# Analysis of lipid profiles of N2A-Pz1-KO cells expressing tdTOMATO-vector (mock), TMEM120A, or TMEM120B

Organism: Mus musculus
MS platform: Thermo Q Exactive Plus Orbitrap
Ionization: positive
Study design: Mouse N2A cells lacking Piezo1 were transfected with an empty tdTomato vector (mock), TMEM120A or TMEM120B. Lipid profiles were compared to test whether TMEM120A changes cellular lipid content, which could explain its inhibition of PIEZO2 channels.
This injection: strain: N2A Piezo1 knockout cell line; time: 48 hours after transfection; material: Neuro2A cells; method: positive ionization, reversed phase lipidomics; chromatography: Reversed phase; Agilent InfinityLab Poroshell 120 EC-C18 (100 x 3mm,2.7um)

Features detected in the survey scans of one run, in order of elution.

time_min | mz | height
16.28 | 889.783 | 2.9e5
16.28 | 851.709 | 2.3e5
16.28 | 682.670 | 1.7e5
16.29 | 612.629 | 9.6e5
16.29 | 910.843 | 9.4e5
16.29 | 752.712 | 7.6e5
16.29 | 702.603 | 3.5e5
16.29 | 269.284 | 2.7e5
16.29 | 708.665 | 2.6e5
16.29 | 915.798 | 2.1e5
16.29 | 813.695 | 2.0e5
16.29 | 268.300 | 1.5e5
16.31 | 615.568 | 3.9e5
16.31 | 690.603 | 1.7e5
16.32 | 768.665 | 1.4e6
16.32 | 638.644 | 2.1e5
16.32 | 507.424 | 1.5e5
16.35 | 566.587 | 2.6e5
16.35 | 593.586 | 1.9e5
16.35 | 708.628 | 1.9e5
16.37 | 872.769 | 1.1e6
16.37 | 936.858 | 3.2e5
16.37 | 778.728 | 2.5e5
16.37 | 592.602 | 2.5e5
16.38 | 801.694 | 8.8e5
16.38 | 1038.882 | 5.0e5
16.38 | 825.774 | 4.1e5
16.39 | 926.801 | 7.5e5
16.39 | 868.796 | 3.3e5
16.39 | 886.863 | 2.4e5
16.39 | 856.822 | 2.0e5
16.39 | 859.808 | 1.9e5
16.39 | 539.446 | 1.6e5
16.39 | 368.339 | 1.6e5
16.41 | 385.346 | 4.9e5
16.41 | 1013.870 | 3.5e5
16.41 | 1646.517 | 2.7e5
16.41 | 830.760 | 2.0e5
16.41 | 850.728 | 1.6e5
16.42 | 808.775 | 1.6e6
16.42 | 906.848 | 9.9e5
16.42 | 880.832 | 7.2e5
16.42 | 866.816 | 7.1e5
16.42 | 860.769 | 5.7e5
16.42 | 922.785 | 4.8e5
16.42 | 952.817 | 4.1e5
16.42 | 1039.885 | 4.0e5
16.42 | 570.547 | 3.6e5
16.42 | 1641.562 | 3.1e5
16.42 | 894.812 | 2.7e5
16.42 | 813.730 | 2.3e5
16.42 | 898.869 | 2.0e5
16.42 | 827.785 | 1.6e5
16.44 | 367.336 | 4.4e5
16.44 | 843.813 | 4.3e5
16.44 | 885.860 | 3.7e5
16.44 | 835.792 | 3.7e5
16.44 | 833.746 | 3.0e5
16.44 | 871.845 | 2.4e5
16.44 | 912.885 | 2.2e5
16.44 | 870.824 | 2.1e5
16.44 | 1635.521 | 1.9e5
16.45 | 892.832 | 1.1e6
16.45 | 793.741 | 4.6e5
16.45 | 211.193 | 4.4e5
16.45 | 290.081 | 4.0e5
16.45 | 523.472 | 2.1e5
16.45 | 886.783 | 2.0e5
16.45 | 1639.473 | 1.7e5
16.46 | 827.709 | 1.4e6
16.46 | 907.851 | 6.3e5
16.46 | 598.613 | 6.2e5
16.46 | 722.656 | 5.7e5
16.46 | 752.696 | 4.5e5
16.46 | 833.810 | 2.8e5
16.46 | 948.801 | 2.4e5
16.46 | 1535.426 | 1.7e5
16.46 | 1540.381 | 1.6e5
16.48 | 728.617 | 9.3e5
16.48 | 1634.517 | 1.9e5
16.49 | 898.786 | 1.0e6
16.51 | 751.693 | 8.2e5
16.51 | 834.789 | 7.2e5
16.51 | 744.650 | 3.3e5
16.51 | 599.616 | 2.2e5
16.51 | 919.731 | 1.7e5
16.52 | 932.863 | 6.2e5
16.52 | 721.574 | 3.3e5
16.53 | 722.644 | 8.4e5
16.53 | 918.847 | 6.9e5
16.53 | 580.602 | 3.1e5
16.55 | 884.790 | 1.2e6
16.55 | 853.724 | 1.2e6
16.55 | 838.821 | 4.3e5
16.55 | 854.758 | 2.6e5
16.55 | 782.760 | 2.3e5
16.56 | 912.858 | 8.0e5
16.56 | 606.618 | 4.9e5
16.56 | 824.805 | 4.3e5
16.56 | 957.808 | 3.2e5
16.56 | 737.701 | 3.0e5
16.56 | 630.618 | 2.3e5
16.56 | 917.813 | 2.0e5
16.56 | 889.746 | 1.7e5
16.56 | 945.867 | 1.6e5
16.58 | 952.853 | 1.3e6
16.58 | 759.683 | 4.5e5
16.59 | 924.801 | 5.5e5
16.59 | 434.311 | 1.9e5
16.60 | 879.740 | 5.8e5
16.60 | 509.493 | 5.6e5
16.60 | 938.874 | 5.3e5
16.60 | 944.863 | 2.3e5
16.60 | 535.508 | 2.1e5
16.60 | 738.704 | 1.8e5
16.62 | 910.806 | 5.5e5
16.62 | 841.725 | 2.3e5
16.62 | 964.853 | 1.7e5
16.63 | 785.699 | 5.0e5
16.63 | 850.820 | 3.2e5
16.63 | 958.879 | 2.1e5
16.63 | 865.840 | 1.9e5
16.63 | 763.717 | 1.9e5
16.65 | 880.744 | 3.1e5
16.66 | 862.785 | 1.5e6
16.66 | 617.584 | 9.5e5
16.66 | 595.602 | 6.2e5
16.66 | 856.774 | 2.8e5
16.66 | 905.756 | 2.1e5
16.66 | 811.715 | 2.0e5
16.68 | 806.759 | 1.4e6
16.68 | 640.660 | 4.6e5
16.68 | 638.644 | 2.3e5
16.68 | 269.284 | 1.8e5
16.69 | 955.835 | 2.3e5
16.72 | 888.801 | 5.1e5
16.72 | 693.558 | 2.4e5
16.72 | 594.618 | 2.2e5
16.73 | 829.725 | 1.5e6
16.73 | 909.867 | 5.3e5
16.73 | 954.832 | 3.5e5
16.75 | 950.817 | 3.1e5
16.75 | 841.761 | 2.2e5
16.76 | 894.848 | 9.6e5
16.76 | 837.809 | 8.7e5
16.76 | 768.743 | 2.2e5
16.77 | 879.816 | 1.0e6
16.77 | 908.864 | 8.6e5
16.77 | 794.759 | 3.1e5
16.77 | 980.848 | 2.2e5
16.77 | 910.870 | 1.9e5
16.77 | 914.814 | 1.5e5
16.79 | 934.879 | 1.2e6
16.79 | 862.821 | 5.8e5
16.79 | 551.503 | 1.7e5
16.79 | 577.519 | 1.6e5
16.80 | 920.863 | 1.5e6
16.80 | 876.835 | 1.9e5
16.80 | 639.590 | 1.9e5
16.83 | 926.816 | 7.3e5
16.83 | 478.389 | 5.1e5
16.83 | 832.775 | 4.6e5
16.83 | 857.747 | 4.5e5
16.83 | 837.731 | 1.7e5
16.84 | 946.879 | 1.0e6
16.84 | 905.836 | 9.0e5
16.84 | 638.587 | 2.9e5
16.86 | 912.821 | 1.1e6
16.86 | 960.895 | 8.6e5
16.86 | 981.887 | 2.9e5
16.87 | 907.772 | 7.8e5
16.87 | 669.558 | 3.2e5
16.87 | 742.649 | 2.6e5
16.87 | 820.774 | 2.1e5
16.89 | 931.851 | 3.8e5
16.89 | 833.778 | 2.8e5
16.89 | 836.728 | 1.7e5
16.90 | 838.785 | 1.0e6
16.90 | 811.788 | 4.4e5
16.90 | 972.894 | 3.3e5
16.90 | 986.910 | 2.8e5
16.91 | 882.790 | 6.1e5
16.91 | 719.573 | 4.8e5
16.91 | 523.472 | 2.5e5
16.91 | 939.840 | 2.2e5
16.91 | 608.634 | 2.0e5
16.91 | 917.778 | 2.0e5
16.93 | 787.714 | 1.5e6
16.93 | 852.837 | 1.2e6
16.93 | 866.853 | 1.1e6
16.93 | 765.732 | 9.1e5
16.93 | 908.805 | 6.5e5
16.93 | 952.832 | 3.3e5
16.93 | 940.889 | 3.1e5
16.94 | 509.493 | 1.3e6
16.94 | 980.884 | 4.0e5
16.94 | 966.905 | 2.2e5
16.94 | 914.829 | 2.0e5
16.94 | 909.778 | 1.9e5
16.94 | 812.797 | 1.6e5
